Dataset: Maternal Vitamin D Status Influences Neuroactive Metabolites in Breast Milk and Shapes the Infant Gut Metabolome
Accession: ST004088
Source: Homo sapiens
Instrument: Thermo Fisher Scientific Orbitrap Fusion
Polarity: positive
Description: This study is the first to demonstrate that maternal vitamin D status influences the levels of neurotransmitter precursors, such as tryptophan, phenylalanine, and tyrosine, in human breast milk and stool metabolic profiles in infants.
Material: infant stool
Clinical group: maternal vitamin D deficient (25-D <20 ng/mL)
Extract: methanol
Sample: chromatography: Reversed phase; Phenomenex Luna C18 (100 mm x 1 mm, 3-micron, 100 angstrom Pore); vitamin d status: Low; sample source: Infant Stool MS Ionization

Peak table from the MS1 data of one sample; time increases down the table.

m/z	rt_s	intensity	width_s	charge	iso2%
203.1430	1378	2.6e4	15	1	-
371.2273	1378	1.5e4	9	-	-
389.3454	1378	2.2e4	111	-	-
195.1380	1378	1.8e4	21	-	-
273.2334	1380	1.8e4	3	-	-
147.0652	1381	9.4e4	119	-	-
129.0546	1383	1.2e5	4	-	-
277.2161	1383	6.1e4	11	1	-
317.2086	1383	2.3e4	10	-	-
355.2246	1383	1.6e4	11	-	-
296.2301	1384	3.2e4	12	-	-
343.2267	1384	1.6e4	11	-	-
371.3007	1385	7.2e4	5	1	-
284.9108	1387	3.4e4	65	-	-
576.4097	1387	1.7e4	8	-	-
371.3288	1389	7.3e4	43	-	-
143.9809	1389	1.6e4	325	-	-
129.0546	1390	1.3e5	7	-	-
371.3006	1390	7.5e4	7	-	-
112.0180	1391	1.3e5	134	-	-
468.3080	1393	2.4e4	10	1	-
163.0754	1395	5.5e4	24	1	-
111.5220	1396	3.6e4	98	-	-
227.1278	1396	2.0e4	13	-	-
339.2892	1396	1.6e4	11	-	-
444.3315	1397	1.6e4	10	-	-
383.2788	1398	1.5e4	12	-	-
357.3000	1399	7.8e4	11	1	-
510.3548	1399	5.8e4	11	1	-
319.2266	1399	3.2e4	10	1	-
361.2351	1399	2.4e4	10	1	-
405.2611	1399	2.0e4	11	-	-
400.3054	1399	1.8e4	9	-	-
312.2533	1399	1.6e4	10	-	-
375.3101	1399	4.1e4	9	1	-
343.1540	1399	3.6e4	22	-	-
356.2796	1400	2.7e4	10	-	-
129.0546	1400	1.2e5	4	-	-
393.1959	1400	5.3e4	12	-	-
599.5142	1401	1.6e4	8	-	-
246.2297	1401	3.0e4	10	-	-
171.1380	1402	3.4e4	12	-	-
157.1223	1402	2.4e4	12	-	-
181.1587	1402	2.2e4	12	-	-
151.1118	1402	1.5e4	11	-	-
163.1482	1402	1.5e4	13	-	-
355.1778	1402	1.3e5	12	1	41
295.2267	1402	1.2e5	11	-	-
225.1849	1402	5.7e4	11	1	-
197.1536	1402	5.2e4	11	-	-
317.2086	1402	3.9e4	11	-	-
277.2162	1402	3.6e4	11	-	-
111.1169	1402	2.9e4	10	-	-
125.1325	1402	2.5e4	10	-	-
169.1223	1402	2.4e4	12	-	-
321.2401	1402	2.0e4	8	-	-
353.1774	1402	1.9e4	12	-	-
352.1695	1402	1.9e4	12	-	-
161.1325	1402	1.7e4	11	-	-
185.1536	1403	4.8e4	12	1	-
207.1744	1403	4.1e4	11	1	-
183.1016	1403	2.8e4	15	-	-
165.1274	1403	2.4e4	12	-	-
167.1431	1403	2.1e4	11	-	-
189.1638	1403	1.9e4	10	-	-
153.1274	1403	1.6e4	15	-	-
147.1168	1403	1.5e4	10	-	-
211.1693	1403	7.0e4	11	-	-
193.1587	1403	5.1e4	10	1	-
179.1431	1403	4.3e4	10	-	-
199.1693	1403	4.1e4	11	1	-
394.1803	1403	3.7e4	11	-	-
282.0786	1403	2.4e4	11	-	-
143.1066	1403	1.7e4	13	-	-
149.1325	1403	1.7e4	14	-	-
372.3041	1403	1.6e4	13	-	-
183.1380	1404	3.6e4	11	1	-
296.2301	1404	2.5e4	10	-	-
239.2005	1404	1.9e4	13	-	-
189.6195	1404	2.7e4	11	-	-
129.0546	1405	1.1e5	5	-	-
175.1481	1405	1.8e4	11	-	-
365.1361	1405	5.2e4	21	1	-
372.3469	1405	1.5e4	14	-	-
371.3438	1407	1.6e4	5	-	-
585.5079	1408	2.5e4	8	1	-
421.2322	1408	9.3e4	10	-	-
371.3005	1408	5.6e4	5	-	-
448.3053	1408	3.5e4	33	1	-
129.0546	1409	1.2e5	5	-	-
400.2537	1409	9.6e4	10	-	-
422.2356	1409	2.4e4	8	-	-
371.3653	1410	1.6e4	14	-	-
444.3080	1411	3.4e4	9	1	-
381.1958	1411	1.8e4	10	-	-
467.2875	1411	1.6e4	9	-	-
330.2638	1411	2.7e4	10	-	-
384.2040	1412	3.5e4	9	1	48
573.5079	1412	1.6e4	6	-	-
299.2580	1413	4.5e4	12	-	-
233.2264	1413	3.7e4	9	-	-
303.2318	1413	2.9e4	20	-	-
427.3891	1414	2.4e4	9	1	-
371.3004	1415	6.7e4	5	-	-
129.0546	1415	1.2e5	15	-	-
371.3396	1415	2.3e4	4	-	-
372.3040	1416	1.6e4	21	-	-
331.2842	1417	5.2e4	11	-	-
313.2736	1417	2.0e4	11	-	-
475.3260	1418	3.2e4	10	-	-
371.2631	1418	1.6e4	8	-	-
371.2274	1418	1.5e4	5	-	-
147.0652	1420	8.6e4	4	-	-
235.1329	1420	2.2e4	13	-	-
530.2277	1420	1.7e4	11	-	-
453.2930	1420	9.5e4	12	1	-
263.1339	1420	2.4e4	11	-	-
459.7725	1420	1.6e4	9	-	-
255.6461	1421	2.1e4	9	-	-
433.3172	1422	6.8e4	12	-	-
326.2689	1422	4.2e4	12	-	-
265.6303	1423	6.6e4	13	-	-
371.3007	1423	6.6e4	9	-	-
285.1458	1423	3.3e4	11	2	-
459.2711	1423	3.1e4	9	-	-
263.6323	1424	3.2e4	12	-	-
266.1319	1425	1.9e4	12	-	-
599.2852	1425	1.7e4	10	1	-
205.0859	1425	3.7e4	12	-	-
314.1467	1426	3.7e4	10	-	-
335.1252	1426	2.4e4	10	-	-
371.2902	1427	1.5e4	9	-	-
129.0546	1430	1.3e5	3	-	-
330.2638	1430	4.0e4	11	1	-
286.2376	1430	1.6e4	10	-	-
401.3007	1431	3.1e4	10	1	-
129.0546	1432	1.2e5	3	-	-
371.3304	1433	5.5e4	6	-	-
129.0546	1435	1.3e5	3	-	-
158.9614	1437	1.3e5	48	-	-
147.0652	1438	9.2e4	20	-	-
372.3039	1438	1.5e4	6	-	-
129.0546	1438	1.2e5	15	-	-
371.3653	1439	1.6e4	6	-	-
112.0180	1440	1.4e5	9	-	-
371.3007	1440	8.4e4	22	-	-
299.2580	1440	2.1e4	14	1	-
558.3450	1440	2.0e4	33	1	-
273.1849	1444	1.0e5	10	1	-
482.3236	1444	2.8e4	9	-	-
372.3038	1444	1.7e4	6	-	-
280.2352	1444	2.9e4	12	-	-
112.0180	1445	1.2e5	8	-	-
321.2423	1445	3.3e4	11	1	-
374.2898	1445	1.9e4	13	-	-
184.0015	1445	2.5e4	163	-	-
147.0652	1446	9.6e4	16	-	-
124.0870	1447	1.1e5	109	-	-
331.2842	1447	9.3e4	12	1	-
361.2222	1447	4.0e4	11	-	-
319.2243	1447	3.2e4	20	1	-
313.2736	1447	2.7e4	12	-	-
295.6453	1447	2.1e4	10	-	-
524.3704	1448	7.9e4	11	1	6
599.2853	1448	4.1e4	10	1	-
383.2038	1448	4.1e4	12	-	-
100.5100	1449	6.0e4	645	-	-
371.3650	1449	1.7e4	4	-	-
303.1806	1450	3.0e4	9	1	-
209.0696	1450	2.8e4	10	-	-
371.3006	1451	6.7e4	4	-	-
301.1409	1451	5.9e4	10	-	-
129.0546	1451	1.2e5	3	-	-
205.0859	1451	1.1e5	12	1	-
112.0180	1451	1.1e5	2	-	-
475.3261	1452	1.8e4	10	1	-
415.3165	1453	1.7e4	8	-	-
395.3036	1454	1.5e4	31	-	-
267.2318	1454	2.7e4	10	-	-
167.9864	1454	1.8e4	255	-	-
212.1113	1454	1.7e4	12	-	-
382.1884	1454	1.5e4	9	-	-
372.3038	1455	1.6e4	7	-	-
495.3000	1456	5.7e4	10	-	-
307.2243	1456	3.9e4	9	1	-
409.2711	1456	2.6e4	60	-	-
371.3686	1456	1.6e4	5	-	-
341.1283	1456	9.0e4	13	1	-
223.9884	1456	7.0e4	493	-	-
341.1531	1456	2.6e4	10	-	-
339.1576	1457	7.2e4	10	-	-
165.9910	1457	4.4e4	326	-	-
496.3031	1457	1.6e4	8	-	-
141.9833	1458	9.5e4	497	-	-
174.9568	1458	3.1e4	43	-	-
165.9829	1460	2.4e4	19	-	-
399.2716	1463	1.6e4	28	-	-
643.5862	1463	5.9e4	59	1	-
112.0180	1464	1.3e5	20	-	-
207.0175	1464	4.9e4	324	-	-
